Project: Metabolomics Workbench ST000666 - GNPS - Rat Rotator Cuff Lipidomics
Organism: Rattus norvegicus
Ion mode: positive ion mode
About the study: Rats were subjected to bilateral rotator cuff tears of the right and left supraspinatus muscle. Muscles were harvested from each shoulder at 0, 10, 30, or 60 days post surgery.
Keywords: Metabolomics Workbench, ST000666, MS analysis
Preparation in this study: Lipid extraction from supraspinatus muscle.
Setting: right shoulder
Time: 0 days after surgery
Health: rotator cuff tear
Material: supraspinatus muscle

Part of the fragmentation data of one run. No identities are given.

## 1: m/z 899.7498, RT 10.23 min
strong (>30%): 882.7610 602.5195 601.5163 600.5042 599.5012
medium (5-30%): 896.9443 881.7601 864.7515 626.5220 604.5352 603.5372 598.4913 576.5062 263.2370

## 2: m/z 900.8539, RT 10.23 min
strong (>30%): 883.7667 603.5245 602.5212 601.5122 600.5062
medium (5-30%): 882.7666 865.7571 605.5405 604.5387 599.5027
weak (<5%): 897.9439 598.4915 576.5077 263.2368

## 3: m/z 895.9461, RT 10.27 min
strong (>30%): 601.5195 599.5043 589.5204 587.5052
medium (5-30%): 886.7859 869.7610
weak (<5%): 613.5181 603.5352 591.5344

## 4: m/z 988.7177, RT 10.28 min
strong (>30%): 905.7512
medium (5-30%): 988.7208 903.7435

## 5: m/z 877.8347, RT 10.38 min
strong (>30%): 857.7622 604.5305 603.5269 602.5243 580.5302 579.5269 578.5180 577.5131 576.5077
medium (5-30%): 875.0189 860.7733 601.5209 575.5032
weak (<5%): 605.5463

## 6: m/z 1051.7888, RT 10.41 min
strong (>30%): 1051.7839 991.7373 955.7716 906.7631 195.0352
medium (5-30%): 991.8417
weak (<5%): 905.7608

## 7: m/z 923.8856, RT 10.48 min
strong (>30%): 601.5201 591.5353 589.5198
medium (5-30%): 888.8058 871.7766 615.5348 603.5348 587.5028 575.5031
weak (<5%): 577.5195 263.2362

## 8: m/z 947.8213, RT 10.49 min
strong (>30%): 924.8040 623.5050 579.5353
medium (5-30%): 907.7801 651.5326
weak (<5%): 603.5378 577.5215 311.2371

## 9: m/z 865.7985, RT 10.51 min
strong (>30%): 865.7965 577.5186 551.5031
medium (5-30%): 549.4897
weak (<5%): 605.5447 265.2527 239.2364 59.0631

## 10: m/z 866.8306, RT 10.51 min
strong (>30%): 577.5195 551.5034
medium (5-30%): 578.5182 59.0627
weak (<5%): 592.5267 583.5284 566.5225 549.4875

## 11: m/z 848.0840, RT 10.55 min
strong (>30%): 829.7268 369.3515
medium (5-30%): 690.6205 551.5042
weak (<5%): 573.4865

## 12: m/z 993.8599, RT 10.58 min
strong (>30%): 993.8607 983.7931 957.7886 908.7781
medium (5-30%): 603.5358
weak (<5%): 952.8400
